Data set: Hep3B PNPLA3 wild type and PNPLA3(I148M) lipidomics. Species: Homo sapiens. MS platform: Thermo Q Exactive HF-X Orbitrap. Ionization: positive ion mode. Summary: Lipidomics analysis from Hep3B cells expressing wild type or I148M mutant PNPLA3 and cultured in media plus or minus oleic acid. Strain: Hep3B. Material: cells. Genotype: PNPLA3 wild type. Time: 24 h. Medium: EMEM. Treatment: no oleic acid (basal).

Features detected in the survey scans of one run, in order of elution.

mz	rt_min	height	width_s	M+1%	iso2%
779.7955	17.87	6.2e5	5	-	-
836.7330	17.87	5.4e5	7	63	-
840.7287	17.88	4.1e6	5	66	-
829.7164	17.88	3.9e6	24	53	16
822.7180	17.88	1.3e6	5	58	-
1412.9596	17.88	7.4e5	8	96	-
862.7103	17.90	8.0e5	5	61	-
760.6918	17.91	9.4e5	107	-	-
217.1046	17.92	7.8e5	78	-	-
762.6601	17.92	5.5e5	16	48	-
271.1515	17.94	1.3e6	133	-	-
735.5698	17.94	1.2e6	7	50	24
721.5799	17.97	7.3e5	8	60	-
830.6635	18.05	3.4e6	8	55	17
676.6605	18.05	1.4e6	5	49	-
658.6495	18.05	1.0e6	5	51	-
698.6426	18.05	1.0e6	5	50	-
995.9116	18.08	1.3e6	7	70	30
664.6631	18.08	9.4e5	6	-	-
646.6508	18.08	8.1e5	5	-	-
1362.9441	18.13	1.2e6	12	80	37
833.5843	18.13	9.4e5	6	56	-
868.6801	18.13	9.3e5	6	54	-
1488.9917	18.13	5.7e5	12	109	-
795.6288	18.14	4.8e6	6	64	21
839.6646	18.14	3.5e6	6	67	17
817.6104	18.14	3.1e6	6	61	18
622.6500	18.14	1.7e6	6	41	-
796.7000	18.14	6.7e5	7	-	-
854.6991	18.14	6.2e5	28	65	-
671.5766	18.14	6.0e5	10	54	-
733.6246	18.14	5.6e5	9	47	-
674.6455	18.14	5.3e5	6	-	-
652.6602	18.16	2.2e6	6	43	11
711.5689	18.16	1.7e6	8	56	13
880.6771	18.16	8.5e5	6	47	-
706.6133	18.16	5.6e5	7	-	-
1388.9602	18.17	5.2e6	11	84	42
1438.9751	18.17	1.4e6	13	91	-
1393.9132	18.17	7.5e5	9	76	50
1371.9333	18.21	9.9e5	11	79	43
1276.3532	18.21	7.6e5	4	118	-
865.7665	18.22	8.1e5	7	-	-
788.6759	18.24	2.1e6	9	55	22
762.6604	18.24	1.3e6	6	58	-
793.6324	18.24	5.5e5	9	65	-
838.7488	18.25	1.0e6	6	69	-
1464.9908	18.29	3.5e6	10	92	-
1419.9278	18.29	1.5e6	9	88	51
708.6970	18.29	6.4e5	6	56	-
912.7646	18.29	5.2e5	6	79	-
664.6608	18.30	4.4e6	6	-	-
646.6499	18.30	3.7e6	6	44	14
1397.9485	18.30	2.6e6	10	83	42
696.6501	18.32	2.7e6	5	45	11
743.6155	18.32	2.5e6	9	44	12
722.6655	18.32	1.5e6	5	61	12
423.3831	18.32	7.6e5	5	-	-
794.6864	18.32	6.2e5	9	47	-
759.5915	18.32	6.1e5	8	-	-
493.4250	18.32	6.0e5	8	43	-
467.4093	18.32	5.9e5	7	-	-
661.6127	18.32	5.2e5	4	-	-
712.6449	18.33	4.2e6	7	57	20
717.6115	18.33	1.1e6	89	49	17
727.6198	18.33	6.5e5	7	44	-
652.6603	18.35	2.5e6	5	45	-
674.6437	18.35	5.3e5	4	-	-
940.7386	18.36	1.5e6	5	67	-
871.7363	18.36	1.0e6	6	-	-
893.7934	18.36	8.1e5	7	65	-
890.7233	18.36	7.0e5	8	77	-
866.7793	18.38	1.8e6	5	73	34
687.5713	18.38	1.2e6	7	47	-
916.7386	18.38	7.1e5	8	76	-
1423.9633	18.39	3.1e6	10	91	43
1445.9424	18.39	1.8e6	8	85	54
840.7641	18.39	1.5e6	4	58	-
573.4877	18.39	1.1e6	16	-	-
599.5034	18.39	1.1e6	14	-	-
549.4876	18.39	1.0e6	11	44	-
864.7048	18.39	7.3e5	10	-	-
551.5035	18.39	7.2e5	16	39	-
662.6811	18.39	5.8e5	5	-	-
891.7798	18.39	5.4e5	13	-	-
369.3515	18.41	2.7e6	9	31	-
966.7538	18.41	7.0e5	7	87	61
1491.0060	18.42	3.1e6	14	93	-
1032.8201	18.42	1.0e6	10	75	24
1058.8352	18.44	1.0e6	7	68	23
384.3254	18.44	8.4e5	139	-	-
838.7494	18.44	7.8e5	11	-	-
520.5089	18.44	5.7e5	7	53	-
1402.9754	18.45	2.1e6	9	79	46
902.8176	18.45	5.4e5	11	74	-
876.8016	18.45	5.2e5	15	46	-
840.7075	18.47	4.6e6	7	74	28
887.6887	18.47	1.8e6	6	70	-
898.7247	18.47	1.1e6	23	66	-
909.7440	18.47	1.0e6	6	-	-
819.6463	18.47	9.8e5	6	73	-
910.7472	18.47	9.7e5	5	-	-
814.6915	18.48	6.2e6	6	-	-
903.6618	18.48	1.5e6	6	67	30
864.7646	18.48	1.5e6	12	63	-
865.7100	18.48	1.2e6	6	-	-
670.6336	18.48	8.2e5	7	37	-
518.4933	18.48	7.0e5	6	-	-
788.6754	18.50	1.2e6	6	-	-
914.7808	18.50	8.3e5	6	91	-
776.7485	18.50	7.9e5	6	70	-
1449.9798	18.51	2.0e6	8	95	52
383.3306	18.51	1.3e6	5	-	-
1471.9568	18.51	1.1e6	10	93	69
835.6208	18.51	5.2e5	10	65	-
888.7645	18.53	1.1e6	6	84	-
1352.3737	18.53	9.5e5	4	75	46
1350.3723	18.53	6.6e5	4	107	-
1428.9906	18.54	3.3e6	10	83	46
269.2262	18.54	1.1e6	5	-	-
658.6471	18.56	1.5e6	5	54	-
743.6140	18.56	1.4e6	5	54	18
1364.9594	18.56	1.1e6	13	85	46
680.7033	18.56	1.0e6	4	66	-
769.6315	18.57	2.5e6	22	61	17
785.6068	18.57	9.5e5	8	-	-
840.7635	18.57	7.9e5	4	-	-
820.7028	18.57	5.3e5	12	50	-
802.6936	18.60	8.5e5	14	43	-
872.7105	18.62	3.2e6	35	-	-
916.7395	18.62	2.8e6	5	78	-
830.6986	18.62	9.0e5	26	-	-
921.6952	18.62	6.9e5	4	-	-
1395.9288	18.62	5.8e5	11	105	-
700.6581	18.63	3.4e6	6	50	-
722.7133	18.63	1.2e6	7	56	19
660.6653	18.65	6.0e6	7	52	14
942.7550	18.65	1.9e6	7	78	40
804.6824	18.65	1.6e6	21	53	17
1373.9491	18.65	1.2e6	11	89	45
1455.0064	18.66	2.7e6	8	85	42
847.6989	18.66	1.9e6	21	27	-
873.7135	18.66	1.8e6	34	31	-
1517.0226	18.66	1.2e6	10	95	-
369.3514	18.68	3.9e6	10	32	5
547.4719	18.68	7.1e5	14	38	-
795.6469	18.69	2.7e6	9	61	19
1421.9418	18.69	2.0e6	9	88	-
663.5708	18.69	1.3e6	8	47	-
811.6222	18.69	7.2e5	12	72	-
685.5545	18.69	7.0e5	8	49	-
752.6760	18.70	4.7e6	9	58	18
1399.9641	18.70	4.4e6	10	83	40
871.6782	18.70	2.9e6	7	-	-
779.6945	18.70	2.6e6	20	-	-
726.6601	18.70	1.6e6	6	60	23
887.6513	18.70	9.8e5	6	64	40
295.2266	18.70	7.7e5	10	26	-
731.6150	18.70	5.9e5	6	57	-
845.6625	18.72	3.3e6	5	33	-
828.7089	18.72	1.3e6	7	-	-
861.6363	18.72	1.2e6	5	64	-
757.6302	18.72	1.1e6	8	50	28
277.2162	18.72	7.7e5	7	-	-
896.7375	18.72	5.9e5	5	-	-
391.2837	18.73	6.2e5	125	-	-
383.3305	18.75	6.0e6	5	24	-
893.7405	18.75	5.6e6	12	-	-
338.3415	18.75	9.2e5	137	-	-
941.8032	18.75	8.3e5	14	-	-
1493.0212	18.76	5.5e6	18	85	-
573.4873	18.76	1.6e6	11	32	-
601.5186	18.76	1.6e6	15	-	-
967.8197	18.76	1.3e6	20	69	-
1519.0351	18.76	1.1e6	17	70	-
776.7484	18.76	9.6e5	10	52	-
890.7787	18.76	6.4e5	35	-	-
916.7948	18.76	5.3e5	9	-	-
764.7465	18.78	8.8e5	4	49	-
1481.0191	18.78	6.3e5	10	-	-
1425.9790	18.79	6.7e6	9	88	41
1447.9562	18.79	2.7e6	9	90	-
894.8102	18.79	1.2e6	6	80	32
892.7940	18.81	1.2e6	5	73	-
1425.3919	18.81	8.6e5	4	90	67
790.7623	18.81	7.5e5	5	64	-
846.6953	18.82	3.4e6	26	-	-
854.7242	18.82	1.6e6	11	66	26
897.6944	18.82	1.2e6	12	46	-
868.7938	18.82	1.2e6	6	54	27
858.6939	18.82	7.5e5	6	-	-
1476.9950	18.82	6.7e5	21	-	-
968.7705	18.84	2.4e6	5	-	-
866.7794	18.84	1.6e6	5	58	-
922.7227	18.84	7.6e5	18	-	-
551.5032	18.84	6.9e5	8	47	-
546.2848	18.84	5.8e5	82	-	-
1482.0263	18.84	5.7e5	17	-	-
809.6625	18.84	5.6e5	23	-	-
995.7841	18.84	5.1e5	6	60	-
